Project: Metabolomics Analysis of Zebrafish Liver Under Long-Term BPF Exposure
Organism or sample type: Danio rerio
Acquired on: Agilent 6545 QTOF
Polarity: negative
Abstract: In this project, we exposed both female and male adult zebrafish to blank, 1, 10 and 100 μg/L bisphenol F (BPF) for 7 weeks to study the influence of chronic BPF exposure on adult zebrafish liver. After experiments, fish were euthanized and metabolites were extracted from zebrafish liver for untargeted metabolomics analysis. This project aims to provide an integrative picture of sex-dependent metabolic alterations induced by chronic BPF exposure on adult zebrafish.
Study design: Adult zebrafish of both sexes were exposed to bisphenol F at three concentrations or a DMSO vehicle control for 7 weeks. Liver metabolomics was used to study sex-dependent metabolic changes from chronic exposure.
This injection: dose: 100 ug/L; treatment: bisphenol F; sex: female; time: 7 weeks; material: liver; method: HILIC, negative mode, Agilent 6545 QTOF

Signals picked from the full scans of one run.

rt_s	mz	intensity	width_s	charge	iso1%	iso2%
20	95.0	3.2e2	11	-	-	-
28	246.0	2.7e2	10	-	-	-
32	491.0	2.6e2	5	-	-	-
35	281.0	3.0e2	7	-	-	-
39	150.0	3.3e2	18	-	-	-
43	154.9	3.5e2	12	-	-	-
43	195.9	2.9e2	11	-	-	-
44	210.9	2.5e2	9	-	-	-
45	125.9	2.9e2	10	-	-	-
46	485.1	2.8e2	10	-	-	-
57	386.2	3.6e2	4	-	-	-
58	101.1	4.0e2	5	-	-	-
63	812.5	3.9e2	6	-	-	-
63	772.5	3.5e2	5	-	-	-
63	750.5	3.2e2	4	-	-	-
63	966.0	2.5e2	11	-	-	-
64	223.0	3.3e2	4	-	-	-
65	874.6	3.9e2	4	-	-	-
71	155.1	3.7e2	6	-	-	-
72	85.0	3.6e2	10	-	-	-
73	381.2	3.6e2	6	-	-	-
78	157.1	3.6e2	8	-	-	-
82	343.1	3.7e2	6	-	-	-
82	562.9	2.7e2	13	-	-	-
86	485.1	3.1e2	10	-	-	-
95	92.0	3.9e2	8	-	-	-
95	284.3	3.2e2	8	-	-	-
100	848.6	3.8e2	9	-	-	-
101	841.5	2.6e2	7	-	-	-
102	764.5	3.8e2	9	-	-	-
102	869.6	3.7e2	10	-	-	-
102	883.5	2.9e2	8	-	-	-
102	788.5	2.6e2	5	-	-	-
104	842.5	3.1e2	8	-	-	-
105	69.0	3.5e2	10	-	-	-
105	203.9	3.3e2	9	-	-	-
106	834.5	3.3e2	8	-	-	-
108	241.1	3.7e2	5	-	-	-
108	966.0	3.1e2	19	-	-	-
110	199.1	3.2e2	7	-	-	-
113	296.1	3.8e2	5	-	-	-
114	284.3	3.8e2	96	-	-	-
116	143.0	3.8e2	27	-	-	-
116	154.9	2.5e2	5	-	-	-
118	83.0	3.9e2	9	-	-	-
119	171.1	2.6e2	12	-	-	-
124	256.2	3.7e2	60	-	-	-
124	161.0	3.5e2	6	-	-	-
124	672.3	3.3e2	6	-	-	-
127	485.1	2.7e2	16	-	-	-
128	339.2	3.0e2	20	-	-	-
129	150.0	3.3e2	5	-	-	-
131	232.9	2.6e2	6	-	-	-
142	235.0	3.4e2	5	-	-	-
142	150.0	2.8e2	31	-	-	-
145	126.9	3.3e2	7	-	-	-
146	81.0	2.9e2	9	-	-	-
154	627.4	3.6e2	17	-	-	-
160	85.0	3.0e2	9	-	-	-
164	144.0	3.8e2	9	-	-	-
164	71.0	3.6e2	10	-	-	-
164	171.1	3.0e2	26	-	-	-
169	312.1	3.9e2	9	-	-	-
170	256.2	3.6e2	14	-	-	-
170	81.0	2.5e2	7	-	-	-
176	171.1	3.0e2	23	-	-	-
178	154.9	2.8e2	13	-	-	-
179	211.0	3.0e2	9	-	-	-
180	180.0	3.0e2	9	-	-	-
186	150.0	3.1e2	17	-	-	-
189	279.0	3.5e2	7	-	-	-
189	123.9	2.7e2	17	-	-	-
191	99.0	2.7e2	14	-	-	-
192	297.2	3.7e2	54	-	-	-
193	191.0	3.2e2	24	-	-	-
193	377.1	2.7e2	8	-	-	-
196	256.2	3.4e2	11	-	-	-
198	351.0	3.9e2	15	-	-	-
199	281.0	2.8e2	7	-	-	-
203	560.9	2.7e2	10	-	-	-
206	143.1	3.6e2	7	-	-	-
210	183.0	3.5e2	41	-	-	-
210	403.9	3.3e2	18	-	-	-
211	101.0	3.9e2	98	-	-	-
212	966.0	2.4e2	6	-	-	-
214	105.9	3.1e2	10	-	-	-
215	154.1	3.6e2	25	-	-	-
216	93.0	3.5e2	8	-	-	-
230	966.0	2.4e2	8	-	-	-
231	85.0	3.9e2	12	-	-	-
231	101.1	3.6e2	21	-	-	-
232	338.0	3.8e2	10	-	-	-
233	356.1	3.2e2	7	-	-	-
235	184.1	3.1e2	17	-	-	-
236	190.0	3.1e2	5	-	-	-
243	101.1	3.6e2	16	-	-	-
244	125.9	2.5e2	10	-	-	-
248	535.2	2.5e2	4	-	-	-
251	144.1	3.8e2	9	-	-	-
251	393.1	3.2e2	6	-	-	-
251	204.1	3.0e2	6	-	-	-
252	123.9	2.8e2	12	-	-	-
254	560.9	3.7e2	67	-	-	-
255	256.1	3.8e2	44	-	-	-
263	105.9	2.5e2	9	-	-	-
263	131.1	3.6e2	6	-	-	-
266	141.0	3.9e2	17	-	-	-
272	159.1	3.5e2	5	-	-	-
274	293.2	2.6e2	6	-	-	-
275	92.0	2.7e2	9	-	-	-
276	157.1	3.5e2	26	-	-	-
278	167.9	2.7e2	5	-	-	-
279	102.1	3.1e2	5	-	-	-
279	300.0	3.0e2	5	-	-	-
280	366.1	3.7e2	9	-	-	-
281	75.0	3.4e2	15	-	-	-
283	169.1	3.6e2	18	-	-	-
283	560.9	3.1e2	7	-	-	-
284	88.0	3.7e2	5	-	-	-
285	87.0	2.7e2	7	-	-	-
290	136.9	3.5e2	5	-	-	-
290	165.0	3.4e2	8	-	-	-
290	226.0	3.4e2	5	-	-	-
290	145.0	2.3e2	5	-	-	-
291	248.1	3.8e2	5	-	-	-
292	92.0	2.6e2	8	-	-	-
294	143.0	3.7e2	30	-	-	-
302	157.1	3.7e2	21	-	-	-
302	157.1	3.6e2	6	-	-	-
303	140.1	3.8e2	33	-	-	-
304	85.0	2.3e2	10	-	-	-
305	367.1	3.6e2	6	-	-	-
307	311.1	3.5e2	7	-	-	-
307	81.0	2.9e2	14	-	-	-
310	173.1	3.9e2	9	-	-	-
310	169.1	3.6e2	18	-	-	-
313	293.2	3.8e2	43	-	-	-
315	116.0	3.1e2	7	-	-	-
315	273.0	2.8e2	5	-	-	-
316	237.1	3.2e2	18	-	-	-
319	140.1	3.7e2	28	-	-	-
319	157.1	3.0e2	28	-	-	-
321	317.0	3.9e2	6	-	-	-
321	560.9	3.6e2	57	-	-	-
322	236.1	3.4e2	6	-	-	-
323	186.0	3.0e2	4	-	-	-
326	149.0	3.4e2	4	-	-	-
327	85.0	2.6e2	10	-	-	-
328	371.1	3.5e2	5	-	-	-
329	396.1	3.5e2	11	-	-	-
331	87.0	3.6e2	30	-	-	-
331	101.1	2.7e2	23	-	-	-
339	173.0	3.1e2	16	-	-	-
340	376.1	3.5e2	4	-	-	-
342	353.2	3.6e2	4	-	-	-
342	354.1	3.3e2	7	-	-	-
342	248.1	3.3e2	6	-	-	-
343	85.0	3.7e2	13	-	-	-
343	473.2	3.1e2	11	-	-	-
344	164.0	3.4e2	5	-	-	-
344	417.2	3.0e2	4	-	-	-
346	311.2	3.3e2	15	-	-	-
347	293.2	3.5e2	16	-	-	-
347	120.0	3.1e2	21	-	-	-
348	237.1	3.1e2	19	-	-	-
349	154.9	3.0e2	4	-	-	-
350	157.1	3.2e2	15	-	-	-
350	123.9	3.0e2	7	-	-	-
352	107.0	2.9e2	10	-	-	-
354	141.0	3.5e2	18	-	-	-
356	74.0	3.3e2	4	-	-	-
357	347.1	3.9e2	6	-	-	-
362	101.1	2.6e2	7	-	-	-
367	874.1	3.4e2	10	-	-	-
370	157.1	3.2e2	19	-	-	-
370	105.9	3.2e2	15	-	-	-
373	108.0	3.8e2	6	-	-	-
376	155.0	3.7e2	7	-	-	-
377	157.1	3.0e2	10	-	-	-
378	165.0	3.4e2	12	-	-	-
378	105.9	3.1e2	7	-	-	-
380	293.2	3.8e2	20	-	-	-
381	121.0	2.8e2	6	-	-	-
383	167.0	3.1e2	11	-	-	-
385	365.1	3.9e2	7	-	-	-
386	101.1	2.9e2	16	-	-	-
388	560.9	3.4e2	32	-	-	-
390	299.1	3.9e2	4	-	-	-
390	337.1	3.8e2	13	-	-	-
390	157.1	3.0e2	8	-	-	-
392	105.9	3.9e2	11	-	-	-
393	87.0	3.6e2	18	-	-	-
399	143.1	3.4e2	16	-	-	-
408	89.0	2.6e2	17	-	-	-
410	766.1	3.9e2	7	-	-	-
410	101.0	3.6e2	10	-	-	-
411	221.1	3.4e2	7	-	-	-
412	349.2	3.4e2	4	-	-	-
413	81.0	3.7e2	8	-	-	-
414	116.9	3.6e2	4	-	-	-
